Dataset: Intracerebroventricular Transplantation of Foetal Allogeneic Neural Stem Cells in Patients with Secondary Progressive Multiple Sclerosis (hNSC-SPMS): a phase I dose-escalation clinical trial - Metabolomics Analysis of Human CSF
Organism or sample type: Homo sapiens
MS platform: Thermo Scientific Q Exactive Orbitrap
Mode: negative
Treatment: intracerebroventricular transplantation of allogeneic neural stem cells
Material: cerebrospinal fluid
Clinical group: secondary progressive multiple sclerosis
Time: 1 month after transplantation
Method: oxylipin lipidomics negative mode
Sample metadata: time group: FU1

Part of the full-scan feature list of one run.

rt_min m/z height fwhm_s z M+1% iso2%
2.26 182.988 2.8e4 3 - - -
2.26 367.901 2.7e4 3 - - -
2.26 167.071 2.5e4 34 - - -
2.26 269.140 2.4e4 26 - - -
2.26 359.172 2.0e4 9 - - -
2.27 375.166 8.4e4 3 - - -
2.27 743.140 4.1e4 146 - - -
2.27 779.466 3.9e4 3 - - -
2.27 329.161 3.8e4 6 - - -
2.27 127.039 3.8e4 19 - - -
2.27 735.440 3.3e4 3 - - -
2.27 344.961 2.6e4 2 - - -
2.27 125.096 3.1e4 16 - - -
2.28 267.072 2.8e4 102 - - -
2.28 299.114 2.2e4 18 - - -
2.28 235.926 6.5e4 70 - - -
2.28 357.924 3.3e4 62 - - -
2.29 382.068 9.0e4 2 - - -
2.29 229.996 7.0e4 2 - - -
2.29 225.915 2.3e4 12 - - -
2.30 245.140 3.6e4 16 - - -
2.30 389.182 2.2e4 7 - - -
2.31 259.083 5.2e4 5 - - -
2.31 333.963 2.3e4 58 - - -
2.31 552.149 2.3e4 46 - - -
2.32 364.022 8.2e4 3 - - -
2.32 406.021 7.5e4 3 - - -
2.32 323.054 4.4e4 3 - - -
2.32 305.089 3.1e4 5 - - -
2.32 283.155 2.5e4 20 - - -
2.32 351.068 2.4e4 2 - - -
2.32 151.039 2.2e4 63 - - -
2.32 387.961 2.2e4 3 - - -
2.32 480.058 2.1e4 2 - - -
2.32 297.075 2.5e5 3 1 11 48
2.32 150.988 7.8e4 3 - - -
2.32 506.037 7.2e4 3 1 24 -
2.32 361.024 5.7e4 3 - - -
2.32 405.192 5.6e4 2 - - -
2.32 576.116 5.5e4 2 - - -
2.32 351.131 4.9e4 3 - - -
2.32 341.065 4.6e4 3 - - -
2.32 329.176 4.5e4 2 - - -
2.32 303.145 4.3e4 3 - - -
2.32 363.024 4.1e4 3 - - -
2.32 329.073 3.7e4 3 - - -
2.32 243.088 3.6e4 3 - - -
2.32 487.183 3.0e4 2 - - -
2.32 395.992 2.8e4 3 - - -
2.32 302.005 2.7e4 3 - - -
2.32 353.993 2.4e4 2 - - -
2.32 404.042 2.3e4 2 - - -
2.32 365.019 2.2e4 2 - - -
2.33 301.006 1.3e5 4 - - -
2.33 282.995 2.5e4 4 - - -
2.33 432.009 2.1e4 2 - - -
2.33 359.084 2.0e4 22 - - -
2.33 277.094 2.0e4 2 - - -
2.34 300.026 8.7e4 3 - - -
2.34 118.926 6.1e4 2 - - -
2.34 353.014 3.6e4 2 - - -
2.34 179.936 2.3e4 58 - - -
2.34 498.094 6.5e4 89 - - -
2.34 301.023 6.5e4 3 - - -
2.34 286.970 2.8e4 92 - - -
2.34 149.060 2.3e4 35 - - -
2.34 229.069 2.0e4 74 - - -
2.35 257.140 5.3e4 22 - - -
2.37 407.208 1.5e5 2 1 25 -
2.37 705.429 2.2e4 2 - - -
2.37 429.177 4.4e4 2 - - -
2.39 411.158 1.8e5 4 1 22 33
2.39 428.093 2.0e4 3 - - -
2.40 369.174 2.4e4 3 - - -
2.41 223.375 8.5e4 4 - - -
2.41 222.683 5.6e4 3 - - -
2.41 269.151 2.7e4 84 - - -
2.41 200.858 2.2e4 77 - - -
2.41 222.679 1.0e5 3 - - -
2.41 236.912 2.9e4 51 - - -
2.41 232.988 2.7e4 72 - - -
2.41 465.213 2.4e4 4 - - -
2.41 156.066 2.0e4 3 - - -
2.42 226.006 1.9e5 3 - - -
2.42 242.038 1.8e5 3 - - -
2.42 291.016 1.5e5 3 - - -
2.42 243.036 1.4e5 3 - - -
2.42 343.962 1.1e5 3 - - -
2.42 277.016 1.1e5 2 - - -
2.42 287.045 9.3e4 2 - - -
2.42 340.964 7.9e4 3 - - -
2.42 485.978 7.2e4 3 1 26 -
2.42 367.901 7.0e4 3 - - -
2.42 309.014 6.5e4 2 - - -
2.42 279.013 5.1e4 2 - - -
2.42 387.098 5.0e4 68 - - -
2.42 658.158 4.5e4 111 - - -
2.42 390.077 4.3e4 142 - - -
2.42 435.082 3.8e4 100 - - -
2.42 175.959 3.2e4 99 - - -
2.42 331.071 2.9e4 2 - - -
2.42 269.034 2.8e4 2 - - -
2.42 383.983 2.8e4 3 - - -
2.42 329.927 2.7e4 3 - - -
2.42 313.166 2.7e4 35 - - -
2.42 647.129 2.4e4 67 - - -
2.42 459.999 2.3e4 3 - - -
2.42 359.004 2.1e4 1 - - -
2.42 507.959 2.1e4 2 - - -
2.43 227.004 1.4e5 3 - - -
2.43 331.009 1.1e5 3 - - -
2.43 385.962 9.6e4 3 1 21 -
2.43 365.904 9.6e4 3 - - -
2.43 357.008 9.5e4 3 - - -
2.43 375.933 9.4e4 3 1 21 40
2.43 283.086 4.2e4 3 - - -
2.43 342.964 3.7e4 2 - - -
2.43 584.139 3.2e4 49 - - -
2.43 411.950 2.9e4 1 - - -
2.43 333.933 2.3e4 2 - - -
2.43 263.009 2.2e4 65 - - -
2.43 102.932 2.2e4 2 - - -
2.43 218.982 2.1e5 144 1 8 -
2.43 300.025 1.6e5 3 - - -
2.43 301.023 9.2e4 3 - - -
2.43 235.944 6.9e4 68 - - -
2.43 447.064 3.5e4 37 - - -
2.43 573.109 3.5e4 81 1 40 -
2.43 645.131 2.8e4 92 - - -
2.43 344.960 2.8e4 2 - - -
2.43 391.073 2.5e4 68 - - -
2.43 756.074 2.2e4 2 - - -
2.43 270.216 2.1e4 85 - - -
2.43 292.995 2.1e4 2 - - -
2.44 353.014 3.6e4 2 - - -
2.44 282.995 2.4e4 10 - - -
2.44 403.197 2.3e4 6 - - -
2.44 273.098 2.1e4 56 - - -
2.44 303.989 1.2e5 72 - - -
2.44 185.118 1.1e5 113 - - -
2.45 270.079 1.6e5 2 1 21 -
2.46 227.129 4.5e4 42 - - -
2.46 327.974 3.0e4 4 - - -
2.46 201.113 1.3e5 9 - - -
2.46 223.094 2.2e4 7 - - -
2.47 322.051 2.1e4 4 - - -
2.48 301.006 1.6e5 3 - - -
2.48 302.005 3.0e4 2 - - -
2.48 303.003 2.8e4 2 - - -
2.48 224.032 6.7e4 9 - - -
2.48 285.090 3.8e4 2 - - -
2.49 375.025 2.6e4 6 - - -
2.50 239.129 2.7e4 6 - - -
2.50 228.160 1.5e5 3 - - -
2.50 159.102 6.9e4 13 - - -
2.52 300.026 1.1e5 3 - - -
2.52 301.023 8.0e4 3 - - -
2.52 253.955 4.1e4 64 - - -
2.52 367.014 2.7e4 2 - - -
2.52 353.014 2.3e4 3 - - -
2.52 181.897 2.1e4 49 - - -
2.54 118.926 6.2e4 11 - - -
2.54 223.376 2.3e4 3 - - -
2.54 156.998 3.3e4 89 - - -
2.54 197.118 2.4e4 60 - - -
2.57 237.044 3.0e4 4 - - -
2.57 127.039 2.7e4 4 - - -
2.58 317.161 2.5e4 3 - - -
2.58 359.150 2.4e4 4 - - -
2.59 160.892 6.9e4 150 - - -
2.59 417.213 3.7e4 6 - - -
2.59 164.930 2.1e4 64 - - -
2.60 206.972 3.5e4 70 - - -
2.60 226.997 3.2e4 71 - - -
2.61 190.949 2.0e4 49 - - -
2.61 487.255 5.3e4 4 - - -
2.61 152.034 2.4e4 14 - - -
2.62 572.112 2.6e4 85 - - -
2.63 367.159 1.5e5 2 1 20 -
2.63 178.977 9.4e4 71 - - -
2.63 216.124 3.5e4 146 - - -
2.63 223.376 2.5e4 2 - - -
2.63 239.445 2.0e4 2 - - -
2.64 271.155 6.5e4 8 - - -
2.64 127.039 3.2e4 10 - - -
2.64 225.915 2.0e4 54 - - -
2.65 211.046 2.0e5 2 - - -
2.65 242.038 2.0e5 2 1 12 -
2.65 151.987 5.5e4 3 - - -
2.65 288.044 3.5e4 2 - - -
2.65 152.967 3.4e4 2 - - -
2.65 152.985 3.3e4 2 - - -
2.65 343.962 3.2e4 2 - - -
2.65 287.045 2.8e5 2 - - -
2.65 168.999 1.0e5 2 - - -
2.65 371.190 5.5e4 2 - - -
2.65 411.239 4.3e4 5 - - -
2.65 277.016 3.1e4 3 - - -
2.65 385.962 3.1e4 2 - - -
2.65 289.041 2.5e4 2 - - -
